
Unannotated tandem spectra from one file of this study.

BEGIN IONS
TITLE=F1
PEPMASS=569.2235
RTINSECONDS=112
109.0280 129
121.0279 124
122.0361 351
134.0360 28
147.0431 28
165.0546 866
179.0703 271
220.7747 35
223.0975 41
298.1213 43
313.1453 29
315.1249 91
346.1414 458
361.1657 999
END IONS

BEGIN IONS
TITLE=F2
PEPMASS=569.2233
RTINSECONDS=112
93.0331 79
109.0278 200
121.0281 999
122.0361 654
123.0440 60
135.0442 66
137.0228 68
147.0438 383
149.0591 65
161.0585 71
165.0548 555
178.0616 44
179.0705 251
220.7738 57
END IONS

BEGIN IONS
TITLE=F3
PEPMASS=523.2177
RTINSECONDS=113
109.0280 20
122.0359 64
165.0546 192
179.0702 50
346.1416 197
361.1653 999
END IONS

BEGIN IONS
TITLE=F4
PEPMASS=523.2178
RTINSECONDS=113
109.0282 127
121.0282 204
122.0360 460
134.0357 38
135.0436 68
136.0514 45
137.0231 37
147.0443 65
165.0546 999
179.0702 262
223.0969 49
315.1236 100
346.1420 284
361.1653 408
END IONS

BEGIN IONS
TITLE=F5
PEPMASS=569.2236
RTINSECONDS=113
76.8978 29
158.8854 30
163.0615 37
215.1230 300
236.9891 27
293.8506 29
304.2922 30
329.1412 47
331.1464 44
346.1423 59
361.1651 999
388.3359 30
END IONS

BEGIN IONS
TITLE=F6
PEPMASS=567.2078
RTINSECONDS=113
120.8810 174
121.0280 999
122.0358 741
122.8856 169
147.0439 597
165.0542 617
179.0707 185
220.7750 190
291.9356 150
491.0998 161
495.7175 171
END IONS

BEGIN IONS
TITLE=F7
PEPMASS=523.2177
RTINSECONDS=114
122.0363 45
165.0545 175
179.0705 52
346.1418 223
361.1653 999
END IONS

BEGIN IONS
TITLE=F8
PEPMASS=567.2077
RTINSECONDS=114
157.9842 80
215.1088 179
215.1374 604
268.7282 80
304.2929 121
352.4236 83
361.1642 999
END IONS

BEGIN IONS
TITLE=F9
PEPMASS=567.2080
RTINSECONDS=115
54.9164 228
54.9978 200
109.8769 214
165.0549 999
198.2105 225
220.7931 237
233.8324 222
264.9338 275
265.0905 217
361.1651 962
END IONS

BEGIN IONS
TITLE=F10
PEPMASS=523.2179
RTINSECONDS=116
68.9560 29
69.9552 29
165.0546 197
235.8852 32
259.1765 32
297.0299 30
304.2905 49
346.1419 223
361.1651 999
382.1893 29
END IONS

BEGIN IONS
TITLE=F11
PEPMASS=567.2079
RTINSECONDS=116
144.9225 833
167.9319 891
220.7780 999
432.4218 910
563.0643 860
END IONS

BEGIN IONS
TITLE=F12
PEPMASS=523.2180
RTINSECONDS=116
70.9292 115
121.0282 999
122.0359 488
147.0440 457
165.0551 427
179.0710 188
380.1355 101
END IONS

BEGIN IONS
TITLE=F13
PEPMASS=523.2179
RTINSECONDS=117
109.0282 166
122.0360 410
165.0546 999
179.0705 220
304.7568 103
326.1141 102
346.1422 187
361.1651 437
END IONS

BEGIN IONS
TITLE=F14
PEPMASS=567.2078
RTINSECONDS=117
60.3938 777
61.3974 786
77.2232 835
82.5721 813
98.8455 821
100.2079 753
129.6108 804
136.8250 799
178.5845 999
END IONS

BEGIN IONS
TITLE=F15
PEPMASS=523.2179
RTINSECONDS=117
86.9196 59
165.0550 130
212.1844 66
304.2698 88
308.0464 64
337.0477 60
346.1403 292
361.1659 999
463.0805 67
492.1897 78
END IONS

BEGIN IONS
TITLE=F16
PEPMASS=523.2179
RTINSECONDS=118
62.9865 158
121.0281 999
122.0357 367
147.0435 557
165.0545 361
179.0712 186
198.2194 142
220.7818 269
331.0961 172
END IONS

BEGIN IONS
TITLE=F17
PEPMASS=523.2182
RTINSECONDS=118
86.8956 65
165.0549 142
176.0159 62
179.0708 56
346.1401 132
361.1654 999
END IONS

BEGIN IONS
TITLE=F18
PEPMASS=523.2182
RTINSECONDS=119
58.5017 137
67.3140 158
121.0283 999
122.0364 315
133.3838 163
220.7840 242
247.4523 148
END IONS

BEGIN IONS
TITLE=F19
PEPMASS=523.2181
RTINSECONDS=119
105.0304 190
122.0352 294
130.1307 204
165.0544 999
220.7815 305
338.2061 212
END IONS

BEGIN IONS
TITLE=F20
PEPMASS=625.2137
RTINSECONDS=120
59.0125 240
136.0149 999
159.0442 123
176.0469 215
220.7870 149
263.0706 229
267.0664 122
279.0659 189
END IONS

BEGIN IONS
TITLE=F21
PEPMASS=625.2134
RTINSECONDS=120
59.0123 527
136.0154 764
151.0391 999
165.0550 277
175.0390 319
176.0461 117
191.0704 506
221.0801 107
278.0928 401
279.0658 312
294.0902 423
297.1133 116
309.1120 123
327.1232 493
END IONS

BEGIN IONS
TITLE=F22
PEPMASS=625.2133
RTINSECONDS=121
59.0125 528
136.0152 664
150.0309 124
151.0387 999
165.0546 258
175.0387 189
176.0460 152
191.0702 436
278.0951 373
279.0658 209
294.0896 404
297.1125 124
309.1116 193
327.1237 319
END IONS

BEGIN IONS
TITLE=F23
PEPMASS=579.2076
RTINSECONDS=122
59.0125 404
108.0203 111
109.0280 80
134.0358 64
136.0152 999
150.0310 137
151.0388 148
159.0441 119
175.0388 168
176.0467 329
235.0752 72
251.0707 92
263.0709 208
279.0656 192
END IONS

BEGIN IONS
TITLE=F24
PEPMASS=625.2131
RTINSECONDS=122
59.0125 294
136.0152 118
151.0387 726
165.0546 243
191.0700 189
221.0812 110
278.0953 162
294.0904 172
297.1138 88
309.1129 503
327.1236 999
339.1230 153
357.1340 104
417.1558 94
END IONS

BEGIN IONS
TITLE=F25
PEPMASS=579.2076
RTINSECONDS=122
59.0125 679
136.0153 963
151.0389 999
165.0546 266
175.0389 240
176.0468 282
189.0549 154
191.0704 515
263.0710 198
278.0941 429
279.0662 353
294.0894 581
297.1127 166
327.1239 334
END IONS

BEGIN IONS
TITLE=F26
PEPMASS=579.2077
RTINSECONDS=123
59.0125 407
136.0152 236
151.0388 999
165.0546 308
191.0704 300
221.0813 120
278.0944 248
294.0891 338
297.1125 116
309.1128 529
312.1007 81
327.1233 995
339.1230 156
357.1337 89
END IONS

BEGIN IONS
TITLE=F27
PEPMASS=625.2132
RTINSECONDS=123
59.0125 449
136.0151 636
151.0386 999
165.0544 297
175.0388 203
190.0631 127
191.0700 533
278.0941 262
279.0660 259
294.0899 421
309.1133 151
312.0978 157
327.1235 387
339.1226 82
END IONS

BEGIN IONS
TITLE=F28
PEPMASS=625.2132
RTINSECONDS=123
59.0125 273
136.0150 74
151.0388 716
165.0544 189
191.0706 183
221.0815 44
278.0945 116
294.0891 175
297.1128 56
309.1122 382
327.1240 999
339.1234 174
357.1341 73
417.1564 49
END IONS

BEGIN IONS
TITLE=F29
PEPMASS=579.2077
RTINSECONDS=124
59.0125 443
136.0154 245
151.0388 999
165.0545 310
191.0702 321
215.1032 72
221.0813 140
278.0944 262
294.0894 321
297.1123 116
309.1130 547
327.1233 979
339.1236 153
357.1322 74
END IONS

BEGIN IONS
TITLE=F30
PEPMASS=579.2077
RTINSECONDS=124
59.0125 684
136.0152 931
151.0388 999
165.0542 210
175.0393 223
176.0465 284
189.0544 159
191.0705 496
263.0705 211
278.0936 374
279.0670 332
294.0893 553
312.0994 175
327.1239 387
END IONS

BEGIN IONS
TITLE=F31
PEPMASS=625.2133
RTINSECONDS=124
59.0123 428
78.9350 101
118.1137 99
136.0151 999
150.0298 114
159.0435 153
161.0071 107
176.0466 452
220.7765 134
279.0638 129
336.1144 105
367.7696 120
END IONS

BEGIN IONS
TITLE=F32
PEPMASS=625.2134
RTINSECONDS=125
86.9222 258
110.9910 228
151.0383 999
220.7748 386
229.8525 242
327.1218 940
END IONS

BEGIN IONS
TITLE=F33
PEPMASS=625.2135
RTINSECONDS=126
58.9246 633
151.0380 994
178.1128 647
179.2200 685
181.8040 663
220.7875 999
255.1929 783
274.7460 725
345.6731 677
527.2251 809
590.7768 717
END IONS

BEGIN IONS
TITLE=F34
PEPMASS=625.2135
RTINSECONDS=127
81.9155 670
222.8450 740
225.7657 628
238.0098 808
304.2621 777
327.1218 999
END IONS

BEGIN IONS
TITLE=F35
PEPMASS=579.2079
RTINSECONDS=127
53.0473 90
58.0090 107
59.0124 186
136.0148 187
151.0385 999
165.0555 155
191.0712 227
215.1009 823
226.1644 125
294.0898 161
309.1143 432
327.1235 694
339.1227 107
END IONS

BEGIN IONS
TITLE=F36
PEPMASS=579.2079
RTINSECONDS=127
59.0125 280
85.0034 178
136.0154 875
151.0386 999
175.0387 195
175.9678 183
191.0699 233
217.0042 176
248.0766 169
278.0950 276
279.0661 245
294.0888 414
304.2511 169
369.2044 195
END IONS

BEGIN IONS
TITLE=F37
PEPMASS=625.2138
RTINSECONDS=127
57.6983 609
80.6195 568
86.8388 521
95.0310 582
147.2749 747
177.3368 601
220.7895 999
END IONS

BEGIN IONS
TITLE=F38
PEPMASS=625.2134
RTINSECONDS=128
220.7806 943
220.8019 731
429.9171 745
470.9008 613
534.4600 999
END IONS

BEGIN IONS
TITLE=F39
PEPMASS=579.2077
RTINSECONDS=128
151.0388 465
215.0883 999
215.1131 225
278.0939 124
294.0877 145
309.1136 225
327.1242 260
END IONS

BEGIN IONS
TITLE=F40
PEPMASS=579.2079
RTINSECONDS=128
74.1044 639
81.0269 520
136.0152 999
176.0484 622
176.0885 531
220.7928 916
504.9182 572
END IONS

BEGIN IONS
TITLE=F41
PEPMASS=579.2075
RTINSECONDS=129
127.0830 633
151.0393 999
337.8481 735
531.0425 697
END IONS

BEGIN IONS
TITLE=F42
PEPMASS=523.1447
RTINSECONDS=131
81.0332 29
93.0331 999
137.0231 288
151.0388 35
END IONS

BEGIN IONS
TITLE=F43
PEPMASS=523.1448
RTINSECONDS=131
93.0332 178
125.0230 41
137.0231 999
151.0390 25
179.0338 31
END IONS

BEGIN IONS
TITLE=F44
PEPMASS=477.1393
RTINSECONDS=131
81.0332 52
93.0331 905
125.0231 27
137.0231 999
151.0388 61
179.0339 21
END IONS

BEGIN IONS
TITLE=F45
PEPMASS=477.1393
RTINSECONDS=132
81.0332 26
93.0332 310
125.0231 41
137.0231 999
151.0389 30
179.0339 30
END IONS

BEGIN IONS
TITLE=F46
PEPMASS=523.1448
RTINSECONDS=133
81.0331 40
93.0331 560
125.0227 32
137.0230 999
151.0388 41
END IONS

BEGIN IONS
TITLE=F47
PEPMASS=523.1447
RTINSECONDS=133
81.0333 30
93.0332 999
137.0231 257
151.0389 33
END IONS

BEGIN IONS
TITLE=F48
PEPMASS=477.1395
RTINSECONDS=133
81.0331 28
93.0332 999
137.0230 184
151.0393 23
END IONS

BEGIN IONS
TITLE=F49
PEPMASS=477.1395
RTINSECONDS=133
81.0332 29
93.0332 296
125.0229 40
137.0231 999
151.0390 29
179.0336 28
END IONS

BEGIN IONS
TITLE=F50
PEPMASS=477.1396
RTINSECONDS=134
81.0329 38
93.0332 872
125.0232 24
137.0231 999
151.0390 61
179.0336 21
END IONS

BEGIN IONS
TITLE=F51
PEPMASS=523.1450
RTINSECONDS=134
81.0331 25
93.0332 999
137.0231 255
151.0387 41
END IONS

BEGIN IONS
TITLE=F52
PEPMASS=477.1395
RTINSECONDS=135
81.0331 28
93.0332 305
125.0230 53
137.0231 999
151.0379 28
179.0340 30
END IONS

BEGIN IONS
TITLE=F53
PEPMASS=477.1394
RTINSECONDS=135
93.0331 999
137.0232 197
151.0388 29
END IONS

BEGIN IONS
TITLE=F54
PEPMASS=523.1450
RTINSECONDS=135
81.0332 25
93.0332 563
125.0229 21
137.0231 999
151.0385 50
END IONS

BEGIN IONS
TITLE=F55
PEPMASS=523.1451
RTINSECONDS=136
93.0332 148
125.0231 49
137.0231 999
179.0337 31
END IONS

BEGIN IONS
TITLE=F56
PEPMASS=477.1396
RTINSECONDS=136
81.0329 27
93.0331 297
125.0229 44
137.0230 999
151.0385 34
179.0340 28
END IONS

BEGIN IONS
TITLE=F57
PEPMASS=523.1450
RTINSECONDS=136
67.0477 21
81.0330 28
93.0331 999
137.0232 223
151.0392 25
167.9224 23
220.7972 39
291.3085 23
372.1273 25
420.0334 24
504.8250 25
END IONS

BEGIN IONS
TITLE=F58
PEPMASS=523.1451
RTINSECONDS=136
81.0330 40
93.0331 570
137.0231 999
151.0385 22
END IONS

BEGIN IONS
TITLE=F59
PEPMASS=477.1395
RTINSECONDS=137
93.0332 999
137.0233 170
151.0387 27
END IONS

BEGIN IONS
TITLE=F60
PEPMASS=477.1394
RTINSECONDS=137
93.0331 285
125.0227 46
137.0231 999
151.0379 21
179.0345 25
END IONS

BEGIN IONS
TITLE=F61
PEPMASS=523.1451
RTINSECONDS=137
93.0333 524
137.0230 999
151.0382 39
220.7979 30
254.2925 25
284.3275 26
END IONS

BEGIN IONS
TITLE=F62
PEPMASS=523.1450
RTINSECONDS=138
93.0330 175
125.0229 27
137.0231 999
179.0314 23
337.7347 20
END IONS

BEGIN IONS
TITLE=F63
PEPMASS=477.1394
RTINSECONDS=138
93.0333 294
137.0232 999
220.7921 21
314.0417 23
END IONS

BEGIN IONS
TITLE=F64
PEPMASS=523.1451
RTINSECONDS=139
93.0331 521
137.0231 999
220.7886 52
238.2662 27
END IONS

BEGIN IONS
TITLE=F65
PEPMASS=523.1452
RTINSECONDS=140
93.0332 543
118.0823 37
124.9689 39
137.0231 999
199.1716 45
419.2764 37
END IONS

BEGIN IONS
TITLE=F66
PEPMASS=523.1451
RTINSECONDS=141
93.0330 160
137.0232 999
179.0343 36
231.1450 28
309.8811 29
END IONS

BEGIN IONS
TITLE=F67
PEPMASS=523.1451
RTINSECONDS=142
63.9183 69
93.0331 708
137.0230 999
214.2512 70
220.7883 98
278.2603 68
394.1281 74
510.0502 62
END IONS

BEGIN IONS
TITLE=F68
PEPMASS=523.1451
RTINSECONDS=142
93.0330 999
137.0236 206
179.9288 99
237.1929 88
END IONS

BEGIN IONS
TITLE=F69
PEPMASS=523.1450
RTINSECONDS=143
93.0330 474
137.0225 999
220.7838 148
330.2494 84
END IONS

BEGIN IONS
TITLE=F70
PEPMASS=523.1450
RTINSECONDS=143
93.0332 999
137.0229 239
161.8654 122
179.0791 117
189.9505 120
314.7353 124
391.9509 109
448.0998 125
END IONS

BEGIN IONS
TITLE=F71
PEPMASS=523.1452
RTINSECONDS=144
93.0328 604
137.0230 999
147.8886 103
180.1849 100
263.7238 96
264.1837 100
280.0629 96
412.3210 105
END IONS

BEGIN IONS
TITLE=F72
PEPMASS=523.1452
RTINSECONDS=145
53.9664 105
93.0332 999
147.9071 123
152.9422 192
220.7796 152
384.3155 129
END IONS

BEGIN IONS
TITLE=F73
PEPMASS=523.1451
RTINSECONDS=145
93.0332 83
137.0230 999
183.0691 62
236.2185 65
END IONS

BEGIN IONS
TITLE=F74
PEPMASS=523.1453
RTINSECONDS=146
51.9543 100
93.0328 137
137.0232 999
404.3424 87
497.5177 102
512.4088 82
END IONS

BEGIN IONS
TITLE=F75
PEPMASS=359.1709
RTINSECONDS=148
55.8311 672
59.0125 861
70.7509 584
74.4971 638
78.3523 629
110.2398 701
214.2036 762
220.7845 999
269.4189 709
END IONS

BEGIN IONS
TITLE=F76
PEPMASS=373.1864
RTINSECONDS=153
52.9953 41
59.0125 999
134.0727 62
146.9602 50
149.0961 468
201.1278 51
220.7828 58
331.6864 46
END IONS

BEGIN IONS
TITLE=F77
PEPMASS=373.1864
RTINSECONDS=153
59.0125 999
149.0959 568
167.1062 97
174.9555 69
197.1179 28
219.1385 231
237.1487 107
261.1486 25
279.1595 104
END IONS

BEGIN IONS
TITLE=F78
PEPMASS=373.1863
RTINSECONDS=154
59.0125 999
146.9601 21
149.0959 654
167.1065 59
219.1382 135
237.1488 50
END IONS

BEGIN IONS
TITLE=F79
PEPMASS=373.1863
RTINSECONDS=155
59.0125 999
149.0959 525
167.1069 91
174.9548 39
197.1170 33
219.1381 174
237.1487 94
261.1489 45
279.1598 84
END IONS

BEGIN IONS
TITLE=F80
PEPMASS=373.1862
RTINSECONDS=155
59.0125 999
134.0728 71
149.0960 518
201.1281 38
END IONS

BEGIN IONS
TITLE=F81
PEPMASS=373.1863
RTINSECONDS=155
59.0125 999
149.0959 513
167.1068 86
174.9552 26
197.1175 26
219.1385 188
237.1492 87
261.1494 44
279.1593 91
END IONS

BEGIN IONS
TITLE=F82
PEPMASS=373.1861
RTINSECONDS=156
59.0125 999
149.0959 643
167.1064 72
219.1385 131
237.1486 71
261.1482 30
END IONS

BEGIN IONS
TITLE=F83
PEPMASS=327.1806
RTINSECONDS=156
59.0125 999
102.9473 93
146.9374 65
149.0962 75
261.1485 20
END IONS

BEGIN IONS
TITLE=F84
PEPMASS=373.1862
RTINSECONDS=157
59.0125 999
123.0803 27
134.0724 91
149.0959 553
151.0388 21
175.1123 21
201.1277 31
END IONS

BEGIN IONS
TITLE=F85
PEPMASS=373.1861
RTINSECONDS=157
59.0125 999
149.0959 507
167.1068 95
197.1177 27
219.1382 183
237.1493 76
261.1491 42
279.1598 73
END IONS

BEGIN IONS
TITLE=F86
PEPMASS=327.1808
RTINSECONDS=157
59.0125 999
102.9471 51
149.0957 74
END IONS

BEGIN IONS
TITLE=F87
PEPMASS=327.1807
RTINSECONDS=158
59.0125 999
102.9473 26
146.9372 57
149.0955 88
174.9552 23
219.1384 23
261.1497 73
279.1596 66
END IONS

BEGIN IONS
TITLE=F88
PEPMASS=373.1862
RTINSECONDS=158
59.0125 999
149.0958 673
167.1064 72
175.1111 20
219.1381 132
237.1487 81
261.1492 32
END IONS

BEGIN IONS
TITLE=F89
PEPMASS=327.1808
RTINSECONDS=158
59.0125 999
102.9471 33
146.9373 27
149.0958 96
261.1490 38
END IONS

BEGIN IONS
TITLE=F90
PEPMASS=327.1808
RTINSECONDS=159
59.0125 999
102.9468 20
146.9372 39
149.0957 96
217.0495 26
219.1375 30
261.1490 62
279.1601 33
END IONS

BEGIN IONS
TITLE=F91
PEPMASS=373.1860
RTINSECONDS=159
59.0125 999
149.0959 524
167.1066 97
197.1170 32
219.1383 218
237.1486 83
261.1483 46
279.1598 92
END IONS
